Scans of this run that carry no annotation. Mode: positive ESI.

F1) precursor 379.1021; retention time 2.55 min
pk 107.1465 4
pk 139.1246 3
pk 192.8352 2
pk 250.2088 4
pk 319.2303 3
pk 321.0450 100
pk 321.7432 4
pk 347.1922 2
pk 361.3584 15
pk 370.7683 52

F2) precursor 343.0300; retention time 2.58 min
pk 93.1122 11
pk 195.2353 10
pk 212.1039 16
pk 229.0226 100
pk 240.1800 8
pk 263.0039 10
pk 267.9925 19
pk 279.2203 12
pk 282.2971 52
pk 300.9148 12
pk 311.2090 14
pk 314.3817 8
pk 325.1576 22
pk 326.2911 8

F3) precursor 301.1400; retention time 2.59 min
pk 240.2319 5
pk 241.0971 4
pk 245.0773 2
pk 255.1124 19
pk 272.1478 1
pk 283.1075 8
pk 301.1439 100

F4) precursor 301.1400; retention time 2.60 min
pk 139.1258 2
pk 164.9062 3
pk 213.1115 3
pk 221.1134 5
pk 240.2023 64
pk 241.0536 6
pk 245.2138 10
pk 255.1237 39
pk 257.2512 26
pk 269.2198 3
pk 283.0918 100
pk 284.1836 10

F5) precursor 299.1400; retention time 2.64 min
pk 134.9183 17
pk 211.0586 26
pk 217.0151 60
pk 224.9971 36
pk 235.0062 20
pk 239.2008 30
pk 240.1436 16
pk 241.0368 18
pk 253.0168 37
pk 262.9971 16
pk 267.1851 37
pk 271.0335 30
pk 281.0893 100
pk 282.0470 34

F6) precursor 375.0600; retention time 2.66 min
pk 164.9120 3
pk 210.2352 3
pk 211.0470 6
pk 248.9559 4
pk 287.2114 2
pk 292.9901 100
pk 307.0193 3
pk 315.1611 3
pk 343.1161 35
pk 357.2401 6

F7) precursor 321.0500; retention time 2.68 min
pk 126.8901 3
pk 164.9349 4
pk 194.9728 82
pk 195.9190 2
pk 277.0608 14
pk 303.0174 100

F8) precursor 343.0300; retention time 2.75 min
pk 123.1287 51
pk 180.9795 28
pk 197.1506 25
pk 211.0824 54
pk 212.9477 36
pk 229.0424 35
pk 255.1733 50
pk 261.1131 100
pk 264.9189 32
pk 268.2600 35
pk 279.1677 24
pk 300.9755 59
pk 311.2604 47
pk 319.0340 25

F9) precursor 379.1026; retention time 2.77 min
pk 141.0769 9
pk 265.1196 6
pk 287.3249 9
pk 291.1102 12
pk 294.8165 6
pk 297.1241 19
pk 305.2919 8
pk 307.2496 7
pk 319.0886 14
pk 321.0049 100
pk 335.1935 8
pk 337.1745 7
pk 347.1356 13
pk 361.3119 35

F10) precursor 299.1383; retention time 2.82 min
pk 122.9243 6
pk 137.1213 7
pk 211.0807 11
pk 225.2063 12
pk 233.1393 6
pk 239.0722 8
pk 241.0375 5
pk 253.2153 8
pk 255.0867 8
pk 267.2684 6
pk 271.0551 14
pk 281.1608 46
pk 282.1997 10
pk 299.1384 100

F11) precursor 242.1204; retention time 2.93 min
pk 138.0927 15
pk 151.1006 12
pk 154.0653 21
pk 168.0367 16
pk 180.9536 18
pk 181.9970 22
pk 183.0739 17
pk 196.2165 14
pk 199.0880 13
pk 205.1509 13
pk 210.1121 41
pk 220.1417 16
pk 224.1680 100
pk 225.1316 49

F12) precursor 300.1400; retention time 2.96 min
pk 114.1312 4
pk 160.0771 3
pk 168.0788 10
pk 212.1029 3
pk 240.0675 10
pk 241.0816 55
pk 254.3138 3
pk 258.3260 7
pk 259.1737 19
pk 264.1697 4
pk 265.1531 7
pk 268.1711 7
pk 282.1960 16
pk 283.0658 100

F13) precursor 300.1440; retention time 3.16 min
pk 99.1307 7
pk 106.0307 4
pk 168.0836 4
pk 202.0331 3
pk 211.9037 6
pk 237.2546 3
pk 240.1730 5
pk 241.0919 11
pk 254.2884 9
pk 256.2888 8
pk 267.9429 3
pk 269.2950 4
pk 282.2490 43
pk 283.1580 100

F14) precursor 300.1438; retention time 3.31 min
pk 122.9804 7
pk 141.0688 7
pk 169.1311 10
pk 173.1342 9
pk 214.8534 10
pk 216.2249 5
pk 226.0528 5
pk 241.1466 17
pk 254.1680 11
pk 255.1475 6
pk 265.1787 8
pk 268.1554 9
pk 282.2129 60
pk 283.1417 100

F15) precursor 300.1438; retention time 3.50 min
pk 111.9284 15
pk 123.1257 11
pk 168.1737 18
pk 169.0305 11
pk 169.9630 8
pk 193.2220 10
pk 215.0775 11
pk 226.2197 8
pk 236.9895 12
pk 240.0126 11
pk 254.1331 12
pk 265.1789 12
pk 282.3436 58
pk 283.1487 100

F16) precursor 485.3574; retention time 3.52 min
pk 102.0196 5
pk 127.9644 3
pk 184.0738 100
pk 185.0701 4
pk 302.1841 25
pk 385.2224 28
pk 424.2888 2
pk 467.2730 3

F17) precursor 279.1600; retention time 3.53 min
pk 149.0231 100
pk 260.8613 3

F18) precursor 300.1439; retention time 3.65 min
pk 138.0538 9
pk 168.1214 14
pk 172.1543 12
pk 212.1527 8
pk 215.1429 12
pk 226.2077 9
pk 237.1692 8
pk 241.2583 18
pk 242.1364 18
pk 248.7834 15
pk 254.2877 11
pk 255.2433 12
pk 282.2156 100
pk 283.2204 95

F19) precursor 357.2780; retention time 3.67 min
pk 135.0331 34
pk 161.1383 30
pk 175.0714 29
pk 189.0954 25
pk 215.1989 48
pk 221.1182 89
pk 229.1156 35
pk 235.1823 48
pk 243.1761 60
pk 247.1150 63
pk 261.1356 56
pk 275.1616 76
pk 321.2137 43
pk 339.2378 100

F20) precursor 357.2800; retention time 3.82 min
pk 134.9918 25
pk 175.1605 23
pk 189.0775 25
pk 195.1071 21
pk 215.0791 40
pk 221.0977 69
pk 229.1129 41
pk 235.0835 39
pk 243.1267 52
pk 247.1144 63
pk 261.1126 63
pk 275.2107 62
pk 321.1938 28
pk 339.2000 100

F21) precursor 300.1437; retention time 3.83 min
pk 113.9704 3
pk 164.8613 3
pk 168.0521 4
pk 170.0548 7
pk 193.2498 3
pk 215.2354 3
pk 240.0533 9
pk 254.2295 4
pk 259.0720 4
pk 265.2583 4
pk 270.0991 4
pk 282.1300 23
pk 283.0807 100
pk 285.0026 3

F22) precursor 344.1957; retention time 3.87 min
pk 85.1062 13
pk 87.0455 8
pk 94.0351 6
pk 128.9474 8
pk 283.2603 9
pk 285.1953 100
pk 286.0771 36
pk 297.2685 15
pk 299.2099 5
pk 312.2078 81
pk 313.2198 12
pk 326.2022 13
pk 327.1450 43
pk 341.2323 8

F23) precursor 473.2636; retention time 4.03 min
pk 199.0429 20
pk 329.2315 14
pk 357.1145 15
pk 371.2093 34
pk 399.2138 14
pk 413.9044 16
pk 415.2012 16
pk 417.2242 27
pk 427.3763 17
pk 437.3544 57
pk 438.4649 16
pk 454.3741 18
pk 455.3399 100
pk 456.3187 22

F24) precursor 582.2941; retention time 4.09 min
pk 102.1272 13
pk 126.9897 11
pk 135.9266 13
pk 156.0009 10
pk 192.1201 11
pk 195.0412 23
pk 257.9970 12
pk 372.1227 13
pk 428.0520 13
pk 439.1261 62
pk 447.9643 10
pk 495.1909 100
pk 522.6758 13

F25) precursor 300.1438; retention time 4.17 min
pk 168.0730 5
pk 192.1979 4
pk 201.1386 5
pk 225.0739 4
pk 240.2772 10
pk 241.1141 11
pk 246.2616 5
pk 254.1722 10
pk 255.1425 5
pk 258.1946 5
pk 264.3114 13
pk 265.1185 6
pk 282.1109 71
pk 283.1501 100

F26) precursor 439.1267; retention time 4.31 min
pk 164.8958 2
pk 178.9445 2
pk 194.9854 55
pk 283.0251 9
pk 313.0628 100
pk 382.9963 30

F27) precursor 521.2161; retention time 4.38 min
pk 216.1580 20
pk 260.1832 21
pk 329.3624 9
pk 347.2472 51
pk 391.9182 22
pk 413.9093 16
pk 439.2872 9
pk 461.2523 9
pk 471.0766 15
pk 482.7291 13
pk 485.2667 17
pk 502.4919 100
pk 503.3537 98
pk 504.3210 42

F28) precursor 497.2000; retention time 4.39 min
pk 127.0153 16
pk 181.0259 38
pk 195.0415 64
pk 196.0448 30
pk 197.0459 21
pk 313.1194 25
pk 314.1230 39
pk 315.1252 26
pk 369.1822 23
pk 370.1853 68
pk 371.1877 66
pk 440.1312 87
pk 441.1328 100
pk 497.1961 78

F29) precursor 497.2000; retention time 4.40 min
pk 194.9703 2
pk 369.1350 3
pk 370.1392 12
pk 371.1284 6
pk 439.1851 25
pk 440.1007 100
pk 441.0168 55

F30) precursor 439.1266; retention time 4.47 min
pk 164.9911 3
pk 195.0139 84
pk 209.1469 2
pk 283.1094 7
pk 313.1465 100
pk 383.0510 39
pk 421.2389 2
pk 439.1270 17

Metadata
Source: Homo sapiens
MS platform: LTQ Velos ETD
Study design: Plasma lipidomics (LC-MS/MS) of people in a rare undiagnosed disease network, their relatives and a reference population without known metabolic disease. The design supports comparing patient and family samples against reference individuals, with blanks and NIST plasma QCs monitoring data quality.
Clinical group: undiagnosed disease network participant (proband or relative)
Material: blood plasma
Method: LC-MS/MS lipidomics positive mode
Data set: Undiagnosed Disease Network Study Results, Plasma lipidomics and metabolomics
